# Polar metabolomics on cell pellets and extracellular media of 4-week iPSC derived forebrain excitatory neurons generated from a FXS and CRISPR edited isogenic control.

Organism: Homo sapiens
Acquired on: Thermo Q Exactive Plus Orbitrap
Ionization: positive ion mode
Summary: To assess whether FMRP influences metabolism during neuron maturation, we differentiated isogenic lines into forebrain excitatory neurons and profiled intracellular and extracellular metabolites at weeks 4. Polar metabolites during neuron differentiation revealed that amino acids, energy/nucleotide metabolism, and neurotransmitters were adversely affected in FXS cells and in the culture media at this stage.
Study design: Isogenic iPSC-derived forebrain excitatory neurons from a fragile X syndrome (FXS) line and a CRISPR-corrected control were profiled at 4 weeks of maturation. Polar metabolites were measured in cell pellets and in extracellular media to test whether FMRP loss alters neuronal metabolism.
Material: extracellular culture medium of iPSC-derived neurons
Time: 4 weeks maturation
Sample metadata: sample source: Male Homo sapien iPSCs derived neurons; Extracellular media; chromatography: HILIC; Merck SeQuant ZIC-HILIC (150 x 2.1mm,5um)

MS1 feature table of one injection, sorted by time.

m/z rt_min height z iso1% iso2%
419.097 7.51 5.9e4 - - -
268.104 7.51 5.7e4 - - -
205.068 7.53 7.2e5 1 8 -
100.040 7.53 8.7e4 - - -
198.965 7.53 5.6e4 - - -
142.061 7.53 5.1e4 - - -
209.154 7.53 4.3e4 - - -
80.948 7.55 3.9e5 - - -
403.111 7.55 2.0e5 - - -
284.197 7.55 1.8e5 - - -
82.945 7.55 1.5e5 - - -
174.088 7.55 1.1e5 - - -
425.093 7.55 9.5e4 - - -
268.177 7.55 6.8e4 - - -
708.510 7.55 4.6e4 - - -
135.067 7.55 4.4e4 - - -
226.180 7.55 3.8e4 - - -
232.169 7.55 3.5e4 - - -
247.140 7.58 3.4e5 - - -
369.076 7.58 8.9e4 - - -
292.036 7.58 8.8e4 - - -
198.128 7.58 5.5e4 - - -
124.087 7.60 7.6e5 - - -
347.094 7.60 3.2e5 - - -
124.041 7.60 1.0e5 - - -
339.264 7.60 8.5e4 - - -
326.082 7.60 6.8e4 - - -
153.066 7.60 6.0e4 - - -
271.143 7.60 5.4e4 - - -
417.377 7.60 4.6e4 - - -
363.028 7.63 1.1e5 - - -
163.133 7.63 9.3e4 - - -
180.045 7.63 6.6e4 - - -
302.196 7.63 5.3e4 - - -
304.100 7.65 3.9e5 - - -
180.003 7.65 2.1e5 - - -
193.095 7.65 9.4e4 - - -
440.092 7.67 1.5e5 - - -
175.119 7.67 1.1e5 - - -
445.164 7.67 9.6e4 - - -
162.076 7.67 9.1e4 - - -
244.098 7.70 7.8e5 - - -
147.113 7.70 6.5e5 - - -
283.075 7.70 4.3e5 - - -
424.115 7.70 3.7e5 - - -
230.045 7.70 3.5e5 - - -
198.043 7.70 3.4e5 - - -
261.087 7.70 3.1e5 - - -
299.053 7.70 2.3e5 - - -
455.185 7.70 1.6e5 - - -
274.071 7.70 1.3e5 - - -
258.094 7.70 1.3e5 - - -
204.087 7.70 1.2e5 - - -
165.102 7.70 5.8e4 - - -
380.151 7.72 7.8e5 1 30 -
305.070 7.72 6.6e5 - - -
115.087 7.72 6.2e5 - - -
341.174 7.72 6.1e5 1 19 -
89.108 7.72 3.2e5 - - -
260.072 7.72 2.9e5 - - -
172.116 7.72 2.8e5 - - -
190.108 7.72 2.1e5 - - -
214.012 7.72 2.0e5 - - -
203.053 7.72 1.8e5 - - -
140.038 7.72 1.6e5 - - -
375.117 7.72 1.6e5 - - -
103.053 7.72 1.5e5 - - -
217.067 7.72 1.5e5 - - -
458.065 7.72 1.3e5 - - -
261.121 7.72 1.2e5 - - -
159.077 7.72 1.2e5 - - -
110.060 7.72 1.1e5 - - -
446.110 7.72 1.1e5 - - -
433.204 7.72 1.0e5 - - -
318.097 7.72 1.0e5 - - -
302.017 7.72 9.8e4 - - -
116.075 7.72 9.7e4 - - -
196.039 7.72 8.6e4 - - -
252.048 7.72 7.5e4 - - -
95.086 7.72 6.4e4 - - -
247.129 7.72 5.8e4 - - -
143.082 7.75 7.0e5 - - -
142.048 7.75 6.6e5 - - -
98.061 7.75 6.5e5 - - -
213.090 7.75 5.4e5 - - -
314.138 7.75 4.8e5 - - -
402.133 7.75 3.6e5 - - -
124.079 7.75 3.5e5 - - -
235.072 7.75 3.0e5 - - -
233.036 7.75 2.9e5 - - -
180.062 7.75 2.7e5 - - -
396.129 7.75 2.3e5 - - -
414.101 7.75 1.6e5 - - -
565.156 7.75 1.6e5 - - -
85.029 7.75 1.6e5 - - -
278.248 7.75 1.5e5 - - -
436.083 7.75 1.4e5 - - -
173.041 7.75 1.1e5 - - -
134.118 7.75 9.8e4 - - -
176.092 7.75 9.2e4 - - -
317.025 7.75 8.9e4 - - -
269.211 7.75 8.0e4 - - -
251.017 7.77 1.6e5 - - -
76.040 7.77 1.4e5 - - -
114.128 7.77 1.2e5 - - -
199.108 7.77 1.2e5 - - -
124.112 7.77 9.9e4 - - -
364.121 7.77 9.6e4 - - -
284.077 7.77 6.0e4 - - -
156.067 7.79 4.4e5 - - -
142.134 7.79 2.2e5 - - -
336.066 7.79 1.9e5 - - -
343.153 7.79 1.6e5 - - -
261.093 7.79 1.5e5 - - -
381.079 7.79 1.1e5 - - -
167.090 7.79 1.0e5 - - -
391.284 7.79 1.0e5 - - -
240.180 7.79 6.5e4 - - -
81.045 7.82 5.2e5 - - -
194.085 7.82 4.7e5 - - -
392.151 7.82 2.1e5 - - -
137.082 7.82 1.9e5 - - -
133.063 7.82 1.9e5 - - -
82.066 7.82 1.6e5 - - -
154.048 7.82 1.6e5 - - -
343.164 7.82 1.5e5 - - -
274.092 7.82 1.5e5 - - -
414.133 7.82 1.4e5 - - -
353.174 7.82 1.3e5 - - -
137.071 7.82 1.1e5 - - -
220.133 7.82 9.6e4 - - -
111.069 7.84 6.5e5 - - -
367.164 7.84 5.8e5 - - -
314.085 7.84 3.9e5 - - -
138.066 7.84 3.1e5 - - -
87.064 7.84 2.8e5 - - -
287.028 7.84 2.1e5 - - -
388.342 7.84 1.4e5 - - -
288.026 7.84 1.3e5 - - -
152.071 7.84 1.2e5 - - -
188.128 7.84 1.2e5 - - -
140.107 7.84 1.1e5 - - -
82.053 7.86 5.1e5 - - -
115.089 7.86 4.1e5 - - -
362.083 7.86 2.5e5 - - -
377.185 7.86 2.5e5 - - -
139.050 7.86 2.1e5 - - -
331.054 7.86 1.7e5 - - -
319.086 7.86 1.3e5 - - -
353.036 7.86 1.2e5 - - -
259.107 7.86 1.1e5 - - -
184.074 7.86 1.0e5 - - -
101.116 7.86 8.5e4 - - -
156.063 7.89 5.3e5 - - -
133.074 7.89 4.8e5 - - -
156.087 7.89 4.3e5 - - -
216.015 7.89 2.4e5 - - -
94.049 7.89 1.4e5 - - -
110.079 7.89 1.3e5 - - -
179.093 7.89 1.0e5 - - -
646.150 7.89 9.9e4 - - -
171.145 7.89 9.9e4 - - -
182.093 7.91 7.9e5 - - -
368.063 7.91 5.1e5 - - -
156.090 7.91 4.8e5 - - -
566.099 7.91 4.4e5 - - -
390.045 7.91 2.9e5 - - -
457.143 7.91 2.7e5 - - -
333.116 7.91 2.1e5 - - -
254.021 7.91 2.0e5 - - -
537.194 7.91 1.9e5 - - -
568.095 7.91 1.9e5 - - -
311.146 7.91 1.7e5 - - -
110.064 7.91 1.3e5 - - -
530.088 7.91 1.1e5 - - -
124.041 7.91 8.7e4 - - -
154.059 7.91 7.2e4 - - -
194.033 7.94 5.9e5 - - -
111.069 7.94 5.4e5 - - -
391.043 7.94 3.7e5 - - -
200.067 7.94 3.3e5 - - -
377.092 7.94 2.6e5 - - -
491.180 7.94 2.5e5 - - -
333.128 7.94 2.4e5 - - -
522.135 7.94 2.2e5 1 49 -
164.082 7.94 1.4e5 - - -
87.056 7.94 1.4e5 - - -
757.101 7.94 1.4e5 - - -
756.104 7.94 1.2e5 - - -
544.117 7.94 1.2e5 - - -
132.088 7.94 1.0e5 - - -
154.087 7.94 9.0e4 - - -
156.112 7.94 6.9e4 - - -
110.075 7.96 3.6e5 - - -
131.082 7.96 3.3e5 - - -
355.097 7.96 2.3e5 - - -
97.040 7.96 1.9e5 - - -
94.063 7.96 1.6e5 - - -
532.149 7.96 1.2e5 - - -
141.102 7.96 1.1e5 - - -
130.123 7.96 9.5e4 - - -
545.117 7.96 7.7e4 - - -
110.068 7.98 3.3e5 - - -
253.023 7.98 3.1e5 - - -
309.129 7.98 2.0e5 - - -
107.090 7.98 1.8e5 - - -
194.077 7.98 1.8e5 - - -
179.056 7.98 1.6e5 - - -
184.079 7.98 1.2e5 - - -
156.042 7.98 1.2e5 - - -
167.082 7.98 1.1e5 - - -
168.139 7.98 9.2e4 - - -
131.053 8.01 6.0e5 - - -
209.033 8.01 3.2e5 - - -
156.013 8.01 2.1e5 - - -
134.071 8.01 1.7e5 - - -
211.029 8.01 1.7e5 - - -
234.054 8.01 1.4e5 - - -
755.105 8.01 1.2e5 - - -
217.130 8.01 1.1e5 - - -
241.155 8.01 8.1e4 - - -
389.048 8.03 8.1e5 - - -
88.113 8.03 2.4e5 - - -
331.111 8.03 1.2e5 - - -
600.136 8.03 9.1e4 - - -
113.091 8.03 6.2e4 - - -
70.066 8.05 6.1e5 - - -
239.014 8.05 9.6e4 - - -
346.097 8.08 2.9e5 - - -
557.099 8.08 2.8e5 1 43 38
368.091 8.08 1.8e5 - - -
318.130 8.08 1.6e5 - - -
324.128 8.08 1.5e5 - - -
252.049 8.08 1.4e5 - - -
192.044 8.08 1.3e5 - - -
340.093 8.08 1.2e5 - - -
324.115 8.10 2.9e5 - - -
147.058 8.10 2.0e5 - - -
405.021 8.10 2.0e5 - - -
302.146 8.10 1.7e5 - - -
513.135 8.10 1.6e5 - - -
382.043 8.10 1.6e5 - - -
353.074 8.10 1.2e5 - - -
255.018 8.10 1.2e5 - - -
96.081 8.13 6.8e5 - - -
147.084 8.13 5.5e5 - - -
337.097 8.13 5.1e5 1 24 -
142.123 8.13 4.8e5 - - -
130.057 8.13 4.8e5 - - -
380.047 8.13 4.2e5 - - -
80.050 8.13 3.6e5 - - -
107.061 8.13 3.2e5 - - -
337.109 8.13 2.9e5 - - -
166.097 8.13 2.1e5 - - -
105.045 8.13 1.8e5 - - -
535.117 8.13 1.7e5 - - -
150.103 8.13 1.4e5 - - -
156.141 8.13 1.4e5 - - -
131.047 8.15 5.7e5 - - -
315.127 8.15 4.9e5 - - -
358.065 8.15 3.7e5 - - -
207.014 8.15 3.3e5 - - -
505.148 8.15 3.0e5 - - -
154.098 8.15 1.8e5 - - -
582.272 8.15 1.6e5 - - -
521.125 8.15 1.6e5 - - -
108.056 8.15 1.3e5 - - -
548.098 8.15 1.3e5 - - -
94.048 8.15 1.2e5 - - -
375.065 8.15 9.4e4 - - -
232.118 8.15 9.3e4 - - -
128.144 8.15 7.5e4 - - -
228.196 8.15 7.5e4 - - -
146.093 8.17 5.4e5 - - -
461.184 8.17 3.3e5 - - -
85.029 8.17 2.3e5 - - -
402.128 8.17 2.2e5 - - -
477.161 8.17 2.1e5 - - -
260.072 8.17 1.8e5 - - -
129.139 8.17 1.6e5 - - -
673.199 8.17 1.5e5 - - -
358.164 8.17 1.4e5 - - -
293.145 8.17 1.2e5 - - -
279.093 8.17 1.1e5 - - -
81.070 8.17 6.7e4 - - -
112.040 8.20 3.4e5 - - -
173.092 8.20 3.3e5 - - -
85.042 8.20 2.5e5 - - -
368.185 8.20 2.4e5 - - -
331.092 8.20 2.3e5 - - -
225.054 8.20 2.1e5 - - -
252.144 8.20 1.7e5 - - -
193.058 8.20 1.6e5 - - -
499.144 8.20 1.0e5 - - -
226.050 8.20 7.9e4 - - -
359.091 8.22 4.3e5 - - -
244.098 8.22 4.1e5 - - -
136.087 8.22 3.4e5 - - -
147.063 8.22 2.8e5 - - -
130.060 8.22 2.7e5 - - -
141.066 8.22 1.9e5 - - -
127.050 8.22 1.5e5 - - -
124.041 8.22 1.3e5 - - -
170.056 8.22 1.1e5 - - -
112.059 8.22 1.1e5 - - -
85.052 8.22 9.8e4 - - -
218.103 8.22 9.5e4 - - -
179.056 8.22 8.9e4 - - -
146.165 8.24 5.4e5 - - -
126.066 8.24 3.4e5 - - -
210.072 8.24 2.2e5 - - -
130.035 8.24 1.7e5 - - -
236.073 8.24 1.6e5 - - -
731.164 8.27 4.5e5 1 42 45
533.157 8.27 3.5e5 - - -
527.142 8.27 2.2e5 - - -
278.248 8.27 8.8e4 - - -
160.181 8.27 7.8e4 - - -
87.056 8.29 3.1e5 - - -
111.069 8.29 2.3e5 - - -
345.076 8.29 2.0e5 - - -
360.150 8.29 1.9e5 - - -
155.043 8.29 1.8e5 - - -
103.087 8.29 1.1e5 - - -
212.212 8.29 9.4e4 - - -
186.196 8.29 8.3e4 - - -
228.171 8.29 5.2e4 - - -
177.025 8.32 6.7e5 - - -
116.035 8.32 1.1e5 - - -
519.141 8.32 1.1e5 - - -
100.040 8.32 9.3e4 - - -
167.082 8.32 8.9e4 - - -
154.123 8.32 7.1e4 - - -
542.156 8.32 6.8e4 - - -
127.062 8.32 6.4e4 - - -
213.094 8.32 4.9e4 - - -
209.038 8.34 1.2e5 - - -
388.181 8.34 1.1e5 - - -
234.054 8.34 8.0e4 - - -
251.989 8.34 6.9e4 - - -
182.081 8.34 5.9e4 - - -
354.076 8.34 5.6e4 - - -
138.091 8.34 5.6e4 - - -
387.087 8.36 1.0e5 - - -
120.045 8.36 9.9e4 - - -
218.039 8.36 8.4e4 - - -
153.066 8.36 7.6e4 - - -
190.071 8.36 7.6e4 - - -
213.022 8.36 6.8e4 - - -
122.007 8.36 5.9e4 - - -
128.954 8.39 3.6e5 - - -
219.098 8.39 1.5e5 - - -
219.073 8.39 1.0e5 - - -
175.098 8.39 1.0e5 - - -
188.129 8.39 6.8e4 - - -
165.071 8.39 6.0e4 - - -
184.133 8.39 5.4e4 - - -
187.144 8.39 5.4e4 - - -
161.082 8.39 4.2e4 - - -
200.041 8.41 7.5e5 - - -
139.018 8.41 5.5e5 - - -
99.056 8.41 3.4e5 - - -
267.097 8.41 1.5e5 - - -
124.041 8.41 1.5e5 - - -
164.029 8.41 1.1e5 - - -
144.928 8.41 1.1e5 - - -
186.961 8.41 6.6e4 - - -
97.077 8.44 6.6e5 - - -
137.082 8.44 2.3e5 - - -
216.015 8.44 1.2e5 - - -
318.065 8.44 1.0e5 - - -
305.071 8.44 8.7e4 - - -
105.074 8.44 5.2e4 - - -
347.156 8.46 6.3e5 1 14 -
369.138 8.46 2.1e5 - - -
327.065 8.46 1.3e5 - - -
179.093 8.46 1.1e5 - - -
87.045 8.46 1.0e5 - - -
165.113 8.46 6.8e4 - - -
165.988 8.48 1.5e5 - - -
296.070 8.48 1.2e5 - - -
180.062 8.48 1.0e5 - - -
283.089 8.48 9.0e4 - - -
169.046 8.48 8.4e4 - - -
170.096 8.48 8.4e4 - - -
214.067 8.51 1.6e5 - - -
339.021 8.51 1.5e5 - - -
404.063 8.51 1.4e5 - - -
341.016 8.51 9.4e4 - - -
275.103 8.51 6.9e4 - - -
400.244 8.51 6.2e4 - - -
126.128 8.51 6.1e4 - - -
492.130 8.51 5.5e4 - - -
317.039 8.53 3.2e5 - - -
382.068 8.53 2.9e5 - - -
274.088 8.53 1.9e5 - - -
110.075 8.53 1.5e5 - - -
186.124 8.53 1.1e5 - - -
455.185 8.53 8.5e4 - - -
200.165 8.53 6.3e4 - - -
